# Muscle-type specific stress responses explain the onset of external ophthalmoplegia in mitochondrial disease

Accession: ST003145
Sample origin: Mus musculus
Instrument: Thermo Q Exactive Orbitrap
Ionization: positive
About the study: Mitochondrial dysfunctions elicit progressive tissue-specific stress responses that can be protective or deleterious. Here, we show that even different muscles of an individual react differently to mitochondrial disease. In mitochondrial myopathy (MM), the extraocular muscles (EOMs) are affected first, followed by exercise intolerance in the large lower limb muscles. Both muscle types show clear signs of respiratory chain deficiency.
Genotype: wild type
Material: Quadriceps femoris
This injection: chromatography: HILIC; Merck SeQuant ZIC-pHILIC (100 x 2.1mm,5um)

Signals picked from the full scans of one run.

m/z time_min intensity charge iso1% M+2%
124.087 5.11 1.7e5 - - -
147.113 5.11 1.2e5 - - -
242.158 5.13 6.4e5 - - -
384.295 5.13 2.1e5 - - -
56.780 5.13 1.5e5 - - -
70.065 5.15 8.3e5 - - -
193.143 5.15 8.1e5 - - -
72.081 5.15 7.7e5 - - -
57.288 5.15 5.8e5 - - -
318.191 5.15 5.6e5 - - -
142.086 5.15 5.0e5 - - -
222.113 5.15 4.7e5 - - -
58.065 5.15 4.4e5 - - -
59.073 5.15 4.1e5 - - -
198.043 5.15 3.4e5 - - -
271.089 5.15 2.9e5 - - -
228.785 5.15 2.5e5 - - -
58.064 5.15 2.3e5 - - -
228.878 5.15 2.0e5 - - -
74.071 5.15 1.8e5 - - -
55.018 5.15 1.8e5 - - -
86.071 5.17 1.5e6 - - -
143.082 5.17 2.6e5 - - -
326.254 5.19 2.5e5 - - -
114.080 5.19 2.2e5 - - -
115.073 5.19 2.0e5 - - -
155.093 5.19 1.7e5 - - -
229.244 5.20 4.4e5 - - -
229.180 5.20 3.9e5 - - -
229.192 5.20 1.9e5 - - -
229.060 5.22 4.8e5 - - -
229.524 5.22 2.3e5 - - -
366.152 5.24 2.1e5 - - -
307.143 5.24 1.4e5 - - -
229.130 5.26 2.7e5 - - -
216.232 5.26 1.2e5 - - -
325.154 5.28 9.2e5 - - -
114.100 5.28 3.4e5 - - -
352.198 5.28 3.0e5 - - -
276.181 5.28 2.5e5 - - -
59.073 5.28 2.0e5 - - -
165.095 5.28 1.5e5 - - -
218.211 5.28 1.0e5 - - -
166.073 5.30 1.1e6 - - -
141.066 5.30 9.6e5 - - -
137.046 5.30 5.2e5 - - -
95.060 5.30 2.3e5 - - -
123.040 5.30 1.2e5 - - -
128.071 5.32 8.9e4 - - -
166.076 5.34 4.4e5 - - -
210.050 5.34 3.4e5 - - -
232.154 5.34 2.8e5 - - -
120.066 5.34 1.6e5 - - -
99.092 5.34 1.1e5 - - -
252.189 5.34 1.0e5 - - -
139.050 5.34 1.0e5 - - -
166.079 5.36 1.6e6 - - -
130.086 5.36 1.5e6 1 12 -
118.065 5.36 1.1e6 - - -
162.076 5.36 7.8e5 - - -
180.032 5.36 7.3e5 - - -
64.016 5.36 5.2e5 - - -
138.066 5.36 5.2e5 - - -
88.076 5.36 4.4e5 - - -
86.060 5.36 4.4e5 - - -
120.076 5.36 2.6e5 - - -
188.068 5.36 2.5e5 - - -
146.980 5.36 2.4e5 - - -
114.091 5.36 2.3e5 - - -
189.073 5.36 1.6e5 - - -
210.170 5.36 1.6e5 - - -
95.024 5.36 1.5e5 - - -
158.081 5.36 1.5e5 - - -
132.066 5.36 1.5e5 - - -
89.071 5.36 1.4e5 - - -
213.094 5.36 1.3e5 - - -
99.055 5.36 8.2e4 - - -
166.095 5.38 1.0e6 - - -
214.091 5.38 9.5e5 - - -
286.140 5.38 2.8e5 - - -
225.132 5.38 2.2e5 - - -
234.133 5.38 1.3e5 - - -
378.177 5.38 1.3e5 - - -
265.139 5.38 1.3e5 - - -
410.217 5.38 1.2e5 - - -
102.055 5.38 1.1e5 - - -
207.113 5.40 5.8e5 - - -
331.165 5.40 5.6e5 - - -
232.129 5.40 3.9e5 - - -
332.170 5.40 3.4e5 - - -
93.070 5.40 3.4e5 - - -
91.054 5.40 3.2e5 - - -
258.145 5.40 2.7e5 - - -
246.145 5.40 2.7e5 - - -
226.082 5.40 2.3e5 - - -
253.118 5.40 2.1e5 - - -
200.128 5.40 1.5e5 - - -
79.054 5.40 1.4e5 - - -
191.111 5.40 1.4e5 - - -
199.181 5.40 1.3e5 - - -
306.181 5.40 1.2e5 - - -
241.129 5.40 9.3e4 - - -
103.054 5.42 1.5e6 - - -
149.060 5.42 1.1e6 1 11 -
190.086 5.42 7.6e5 - - -
360.195 5.42 5.6e5 - - -
404.218 5.42 4.4e5 1 28 -
246.134 5.42 3.6e5 - - -
77.038 5.42 3.0e5 - - -
184.118 5.42 2.6e5 - - -
124.087 5.42 2.1e5 - - -
121.078 5.42 2.0e5 - - -
212.085 5.42 1.8e5 - - -
165.858 5.42 1.7e5 - - -
166.314 5.42 1.6e5 - - -
119.073 5.42 1.6e5 - - -
196.080 5.42 1.6e5 - - -
104.062 5.42 1.5e5 - - -
174.149 5.42 1.0e5 - - -
55.018 5.42 9.3e4 - - -
183.069 5.42 9.0e4 - - -
144.081 5.44 5.6e5 - - -
107.049 5.44 2.4e5 - - -
188.165 5.44 1.5e5 - - -
193.095 5.44 1.3e5 - - -
279.159 5.44 1.1e5 - - -
248.064 5.44 9.9e4 - - -
218.212 5.44 9.3e4 - - -
166.094 5.46 1.9e6 - - -
131.049 5.46 9.5e5 - - -
227.139 5.46 6.4e5 - - -
166.098 5.46 4.2e5 - - -
172.116 5.46 3.4e5 - - -
120.085 5.46 2.6e5 - - -
186.185 5.46 9.9e4 - - -
167.084 5.48 9.7e5 - - -
166.030 5.48 5.4e5 - - -
93.070 5.48 3.2e5 - - -
366.131 5.48 2.7e5 - - -
120.076 5.48 2.5e5 - - -
244.118 5.48 2.2e5 - - -
313.176 5.48 1.5e5 - - -
209.154 5.48 1.4e5 - - -
454.119 5.48 1.1e5 - - -
345.111 5.48 9.1e4 - - -
377.174 5.50 4.6e5 - - -
389.136 5.50 1.4e5 - - -
104.058 5.50 1.4e5 - - -
126.066 5.50 1.2e5 - - -
187.097 5.50 8.6e4 - - -
252.125 5.52 6.7e5 1 10 -
166.144 5.52 4.0e5 - - -
223.034 5.52 3.3e5 - - -
267.059 5.52 3.1e5 - - -
472.175 5.52 2.4e5 - - -
400.177 5.52 2.4e5 - - -
447.222 5.52 2.1e5 - - -
132.053 5.52 1.1e5 - - -
171.101 5.52 8.2e4 - - -
166.080 5.53 1.7e6 - - -
302.160 5.53 2.0e5 - - -
157.097 5.53 1.9e5 - - -
410.156 5.53 1.5e5 - - -
214.099 5.53 1.5e5 - - -
386.173 5.53 1.5e5 - - -
172.097 5.53 1.4e5 - - -
511.128 5.53 1.4e5 - - -
188.128 5.53 1.4e5 - - -
288.155 5.53 1.4e5 - - -
411.118 5.53 1.3e5 - - -
321.192 5.53 1.3e5 - - -
554.214 5.53 9.4e4 - - -
172.133 5.53 8.2e4 - - -
195.088 5.55 2.3e5 - - -
445.223 5.55 2.1e5 - - -
243.111 5.55 1.9e5 - - -
251.128 5.55 1.8e5 - - -
400.244 5.55 1.4e5 - - -
143.082 5.55 9.3e4 - - -
243.170 5.55 9.2e4 - - -
301.139 5.57 4.5e5 - - -
72.081 5.57 4.0e5 - - -
113.035 5.57 3.4e5 - - -
478.146 5.57 2.9e5 1 25 -
198.124 5.57 2.1e5 - - -
186.093 5.57 1.8e5 - - -
166.146 5.57 1.4e5 - - -
253.227 5.57 1.4e5 - - -
163.112 5.57 1.3e5 - - -
270.145 5.57 1.1e5 - - -
250.180 5.57 9.1e4 - - -
101.060 5.59 8.1e5 - - -
446.219 5.59 7.9e5 - - -
71.049 5.59 6.3e5 - - -
245.077 5.59 5.7e5 1 11 -
83.049 5.59 4.9e5 - - -
250.051 5.59 1.8e5 - - -
402.193 5.61 3.5e5 1 15 -
326.146 5.61 2.1e5 - - -
298.115 5.61 1.2e5 - - -
